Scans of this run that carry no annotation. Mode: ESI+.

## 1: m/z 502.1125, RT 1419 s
116.0702	14
160.0352	81
162.0513	4
180.0084	5
297.0830	34
326.0653	4
365.0648	8
366.0706	4
434.1263	100
435.1303	15

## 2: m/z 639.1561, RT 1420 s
59.0592	4
160.0354	5
365.0652	11
434.1234	100
435.1290	19
436.1371	10
524.0305	4
571.1703	8

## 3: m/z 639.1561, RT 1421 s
59.0606	8
160.0333	12
297.0865	7
365.0688	7
434.1251	100
435.1262	19
436.1392	7
571.1705	12

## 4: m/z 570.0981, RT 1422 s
45.0317	5
77.9695	6
89.0592	12
99.0817	9
133.0842	6
160.0347	52
161.0355	4
297.0798	24
365.0621	17
366.0698	5
371.2297	20
434.1238	100
435.1254	11
449.1890	5

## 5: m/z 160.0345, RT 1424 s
44.0500	9
53.0374	38
53.0659	2
160.0333	100

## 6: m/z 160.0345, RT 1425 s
55.0543	4
100.0766	20
105.0699	7
160.0348	100

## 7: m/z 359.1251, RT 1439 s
45.0341	27
45.0437	11
81.0687	5
90.9744	3
137.0587	17
140.0657	6
162.0511	7
177.0887	61
183.0014	10
184.8865	7
207.0961	27
208.1041	3
253.1411	5
359.1247	100

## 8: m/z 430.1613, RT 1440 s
45.0451	14
46.0413	3
57.0336	2
89.0573	1
124.0409	1
158.9565	1
159.0231	1
162.0495	1
173.0985	2
184.0710	2
185.1482	1
208.0460	1
219.1033	2
222.0682	1
226.9529	4
271.0901	2
293.1063	4
310.1307	1
412.1464	1
430.1610	100

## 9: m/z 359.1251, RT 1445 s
85.0274	16
114.0910	9
115.0432	24
159.1151	13
169.9867	74
177.0879	100
184.0883	8
207.0993	43
213.0006	8
329.1825	7
359.1236	54

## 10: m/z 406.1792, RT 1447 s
112.0979	32
162.1112	35
215.0049	5
251.9773	61
257.0514	42
274.1503	100
274.2124	5
285.0241	27
304.1801	22
340.0626	8
349.0518	5
361.1883	28
361.3130	8

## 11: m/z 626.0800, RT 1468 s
126.0217	12
251.0347	100
376.0522	17
501.0648	8

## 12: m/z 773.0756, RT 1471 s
273.0198	8
398.0342	32
399.0381	5
523.0486	100
524.0529	12
648.0649	5
773.0778	9

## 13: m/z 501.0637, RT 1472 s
59.0596	13
123.1167	7
126.0213	97
127.0227	7
160.1104	15
184.0708	12
237.1445	9
251.0372	100
252.0319	5
442.8001	8

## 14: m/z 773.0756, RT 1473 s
273.0170	4
398.0332	35
523.0469	100
524.0480	8
648.0604	4
773.0712	10

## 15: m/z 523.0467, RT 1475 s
59.0583	6
89.0586	7
148.0034	100
177.0902	8
273.0193	79
274.0108	4
342.0113	7
398.0355	19
441.7970	27

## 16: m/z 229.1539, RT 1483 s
56.0579	23
58.0610	14
60.0801	8
61.0850	3
68.0459	4
70.0657	11
84.0899	13
86.0589	2
94.0663	6
142.0837	14
176.1542	7
197.0429	6
213.1105	13
229.1560	100

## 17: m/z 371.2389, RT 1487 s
45.0342	39
45.0434	29
73.0281	26
89.0605	100
89.0974	6
95.0832	6
133.0871	34
142.0626	35
181.0804	41
185.0417	42
209.0777	73
262.0699	10
280.3000	35
283.1110	10
310.2990	13
313.1608	60

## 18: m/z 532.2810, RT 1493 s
45.0458	13
45.0709	1
59.0583	1
59.0794	1
117.0884	5
123.0391	9
182.0714	7
239.1172	5
251.1204	6
251.1541	1
282.1371	7
325.1942	2
348.1639	5
461.2466	2
515.2937	4
515.3604	1
529.0474	3
532.2838	100

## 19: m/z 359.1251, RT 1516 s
45.0354	4
57.0320	5
59.0586	6
106.0850	11
177.0877	47
192.0766	8
207.0991	26
221.0857	9
239.0974	10
240.0987	2
262.1233	3
280.1318	11
289.1898	4
323.2097	3
324.0612	4
339.0602	2
341.1104	3
359.1253	100

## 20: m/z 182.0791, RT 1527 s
69.0697	9
81.0690	7
91.0524	12
95.0485	13
108.0436	34
119.0482	31
136.0750	100
140.0652	10

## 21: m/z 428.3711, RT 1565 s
45.0446	100
59.0594	95
134.0923	14
172.1420	16
197.0804	40
253.1307	23
300.9190	7
309.2756	18
326.9657	6
339.0291	21
348.2924	18
348.3092	10
351.1489	42
370.1588	21
393.1676	29
410.2586	13
410.3834	23
412.1523	37

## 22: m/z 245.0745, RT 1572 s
58.0640	26
88.0745	63
103.0555	48
111.0410	61
111.0756	4
125.0166	76
141.0120	53
143.0313	16
169.0058	24
183.0665	39
184.0883	100
187.1080	37
199.1405	29
227.0656	5
245.0736	62

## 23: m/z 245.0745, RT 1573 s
109.0392	22
113.1065	27
123.0807	61
125.0109	16
125.0320	40
184.0939	24
199.1063	29
202.1052	50
245.0767	100

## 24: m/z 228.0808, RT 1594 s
54.0345	21
55.0559	26
58.0631	10
59.0483	23
59.0721	19
60.0810	37
67.0418	100
69.0718	20
74.0592	29
83.0827	9
95.0835	25
98.0036	12
109.1003	10
110.0243	23
111.0323	13
111.1154	21
121.1022	10
123.0430	13
123.0765	16
125.0168	28
175.1431	11
200.0793	15

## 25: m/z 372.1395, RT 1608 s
45.0451	100
88.0760	8
103.0379	23
104.9918	7
147.0617	8
161.9847	4
196.0332	25
197.0370	5
221.0021	10
237.1119	7
268.2625	11
354.3345	6

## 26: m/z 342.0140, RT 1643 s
45.0445	5
102.0532	9
103.0370	5
184.0671	5
184.1659	7
194.0150	2
202.0497	5
210.0438	21
212.0253	3
236.0217	20
238.0060	2
252.0159	5
254.0367	21
255.0323	7
259.1328	7
280.0124	4
281.1140	4
287.8957	2
298.0194	2
324.0014	11
324.1167	3
342.0134	100

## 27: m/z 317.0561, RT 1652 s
43.0545	12
45.0439	10
113.0168	4
183.0701	4
201.0416	4
213.0466	28
227.0551	3
231.2455	2
243.0533	3
271.0528	39
299.0424	9
317.0559	100

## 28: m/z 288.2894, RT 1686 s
57.0683	2
71.0480	13
72.0771	4
80.0479	2
106.0854	25
136.8898	1
171.1424	7
200.0733	2
211.0461	2
214.1535	6
231.0832	9
246.1309	10
254.9660	4
270.2800	3
288.2910	100

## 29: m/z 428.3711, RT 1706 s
59.0598	100
87.0447	28
89.0579	25
97.0630	36
132.0751	15
243.1835	5
311.0397	26
325.3267	13
339.0397	95
361.0095	9

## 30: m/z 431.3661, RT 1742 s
45.0453	100
69.0316	16
74.0956	7
89.0579	7
119.0844	85
133.0842	8
135.0812	12
147.0641	15
186.1559	17
215.1437	15
257.1230	7
271.1017	5
339.2072	5
357.1429	13
357.2806	11
414.0585	7

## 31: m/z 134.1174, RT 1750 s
44.0337	9
79.0552	22
86.0964	100
88.0772	5
105.0687	22
106.0520	9
106.0671	15
107.0569	34
116.1104	4
134.1164	6

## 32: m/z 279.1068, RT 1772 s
72.0801	26
107.0578	7
112.0729	8
128.0660	30
151.0490	100
179.1320	4
198.1117	14
215.1102	38
261.1118	16
261.1880	30
262.0721	4

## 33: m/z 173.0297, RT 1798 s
69.0688	10
127.0843	92
129.0647	100
129.1097	5
158.1030	44
173.0264	30

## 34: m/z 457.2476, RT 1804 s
45.0449	94
59.0608	100
113.0543	12
123.0411	63
127.1124	48
195.0951	34
219.0516	35
229.2196	38
253.1358	31
253.1694	5
277.0161	29
310.1201	24
325.1500	8
329.0055	21
339.0343	9
372.0001	89
414.2749	11
440.1612	16

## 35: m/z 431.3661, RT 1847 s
40.9609	11
45.0452	100
46.0478	8
59.0587	5
87.0435	5
89.0604	34
119.0847	55
133.0844	10
184.0742	9
313.2672	6

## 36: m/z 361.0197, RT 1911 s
45.0452	18
89.0755	3
111.1145	8
114.1253	10
255.1239	4
256.0553	1
303.1165	2
361.0200	100

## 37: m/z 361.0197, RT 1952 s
45.0451	1
91.0522	1
185.0909	1
194.0000	3
213.1098	8
223.1540	9
298.2540	15
298.3197	1
303.0075	4
361.0209	100

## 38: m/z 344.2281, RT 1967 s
45.0342	97
45.0445	86
58.0658	29
85.0631	8
89.0592	100
90.0637	12
106.0354	26
110.0722	14
131.0585	16
133.0846	51
152.1062	7
164.9604	27
177.1148	19
182.0755	18
210.1817	9
228.2106	9
238.1727	5
241.2267	18
271.1134	22
283.1768	15
326.1172	8
327.2048	7

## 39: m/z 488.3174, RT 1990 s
123.0778	10
173.1298	9
175.1189	28
185.1058	18
257.1658	5
271.1726	10
281.0393	7
306.1734	6
307.1839	7
313.2676	6
331.2245	7
342.0141	11
342.0553	5
353.0575	15
359.1677	5
361.0001	7
453.8460	6
458.3082	9
459.1744	7
470.2961	4
471.2831	6
488.3182	100

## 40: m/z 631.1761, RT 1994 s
84.0897	6
111.0779	11
130.0489	6
147.0754	38
147.8644	6
148.0454	10
148.0756	7
163.1476	10
176.1152	5
247.1268	15
339.0360	26
472.2948	4
485.1072	100
486.1082	7
535.2328	8
536.1425	4
631.1802	4

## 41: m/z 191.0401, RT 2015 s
62.9834	50
84.0429	100
84.0687	10
105.0665	12
107.0824	18
173.0301	61
174.0708	13

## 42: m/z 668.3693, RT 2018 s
98.8666	8
110.0729	25
230.1220	7
248.1046	2
278.1209	9
296.1411	19
360.0147	12
376.9872	17
392.1857	6
492.2902	2
510.3070	13
514.2421	3
551.3222	5
579.3259	6
650.3575	7
651.1608	1
662.8403	2
663.4149	5
668.3705	100

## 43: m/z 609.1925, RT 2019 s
93.0317	15
147.0758	100
221.0855	6
355.0667	17
463.1253	43
463.1910	4
464.1257	5
565.5569	7

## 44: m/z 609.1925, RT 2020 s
44.0493	6
45.0442	11
130.0511	12
147.0755	100
148.0796	13
355.0667	18
463.1209	19
464.1289	4

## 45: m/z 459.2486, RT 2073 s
45.0450	100
59.0600	17
101.0725	7
119.0887	19
134.0894	6
135.0784	8
183.1423	4
277.8002	10
280.0937	5
283.1380	21
360.9656	15
415.2103	12

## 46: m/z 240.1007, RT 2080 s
55.0538	37
83.0317	30
86.0953	100
98.9826	48
125.0005	97
178.1096	17
181.0202	38
240.0981	89

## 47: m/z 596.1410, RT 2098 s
97.0650	7
104.1051	39
258.1082	91
259.1098	4
281.0907	7
295.3055	8
441.8003	8
537.0634	6
537.0842	4
545.1511	5
546.1598	11
596.1397	100

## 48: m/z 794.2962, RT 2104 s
104.1056	13
258.1100	10
280.0921	18
281.0916	16
361.2154	13
537.1937	100
538.0460	4
538.1903	8
794.2980	83

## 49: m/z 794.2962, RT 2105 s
45.0447	7
104.1065	22
221.0174	4
280.0906	52
361.2152	4
537.1932	100
538.1974	20
794.2970	95

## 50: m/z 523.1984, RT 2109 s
45.0458	20
86.0951	31
91.0520	13
104.1083	28
225.0421	6
240.1024	32
258.1117	11
264.1157	17
266.0935	42
284.1081	23
309.1236	25
310.1209	100
355.1800	18
367.7468	6
441.8010	28
444.1671	4
463.4561	22
464.1311	19
465.1174	12
505.1613	5
523.1966	72

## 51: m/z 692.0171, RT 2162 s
97.0653	6
113.1049	9
142.1071	16
185.0947	10
255.1548	7
293.0947	12
303.0354	7
345.9997	8
347.0163	72
348.0207	13
374.8599	7
560.0660	8
585.0056	6
586.0059	13
586.0352	16
586.7578	6
587.0202	7
604.0297	18
630.0192	21
648.0208	33
649.0166	9
692.0174	100

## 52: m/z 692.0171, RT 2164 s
58.0639	15
89.0595	18
132.0640	8
346.0007	6
347.0122	60
348.1041	9
413.0020	11
472.0660	9
524.0314	7
542.0358	6
543.0403	6
552.6053	6
585.0154	9
586.0225	32
586.2598	5
589.0024	12
604.0393	24
630.0162	10
646.9046	10
648.0237	52
649.0305	19
692.0167	100

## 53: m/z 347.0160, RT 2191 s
70.0661	11
112.0990	13
113.1073	100
143.0269	13
153.0097	14
155.0271	12
186.0067	10
187.0116	11
187.0501	70
195.0254	11
197.0380	51
198.0101	11
199.0151	33
200.0201	22
213.0293	18
215.0461	24
241.0232	12
257.0199	20
259.0343	49
285.0121	51
303.0282	78
347.0193	29

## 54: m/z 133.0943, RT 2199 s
45.0338	19
70.0651	100
105.0698	23

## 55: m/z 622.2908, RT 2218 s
45.0455	8
59.0595	6
83.0854	6
89.0580	18
103.0400	22
133.0835	5
177.1078	5
191.0883	9
219.1238	4
221.1383	7
323.1688	6
339.2007	4
383.2297	6
429.2308	100
622.2910	12

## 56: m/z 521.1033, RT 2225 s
45.0458	8
85.0997	5
114.0528	12
159.0763	77
176.1028	100
177.1070	11
213.1201	7
220.0579	5
304.0819	4
347.0183	35
439.8008	9
521.1024	4

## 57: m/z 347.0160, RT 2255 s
45.0450	50
57.0709	16
72.0787	13
113.1079	96
114.0986	20
153.0093	21
153.9932	14
156.0338	15
169.0394	13
171.0566	19
187.0522	71
197.0370	64
213.0264	19
215.0469	65
243.0053	18
257.0246	34
258.0291	15
259.0361	49
285.0148	26
298.3144	13
303.0256	100
347.0178	69

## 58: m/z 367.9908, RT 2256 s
45.0442	9
85.0641	16
123.1154	8
150.9309	6
153.0424	5
157.1208	6
165.9558	6
192.9800	27
207.9883	42
220.9967	5
222.9512	17
233.8169	11
236.0216	11
236.9678	13
237.0177	5
238.0043	10
238.1780	7
255.0647	7
264.9865	100
322.9979	6
323.9989	30
333.2677	8

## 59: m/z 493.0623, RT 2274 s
84.0453	9
130.0482	8
148.0602	100
214.0441	4
243.0044	5
258.0287	19
302.0163	74
333.2981	8
346.0063	51
347.0099	24
349.2462	4
433.3236	6

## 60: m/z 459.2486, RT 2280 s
45.0455	100
59.0597	6
69.0708	11
119.0836	19
120.0334	5
133.0821	7
135.0819	13

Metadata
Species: Homo sapiens
Instrument: 6545 Q-TOF LC/MS
Run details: dose: 10 uL injection
Dataset: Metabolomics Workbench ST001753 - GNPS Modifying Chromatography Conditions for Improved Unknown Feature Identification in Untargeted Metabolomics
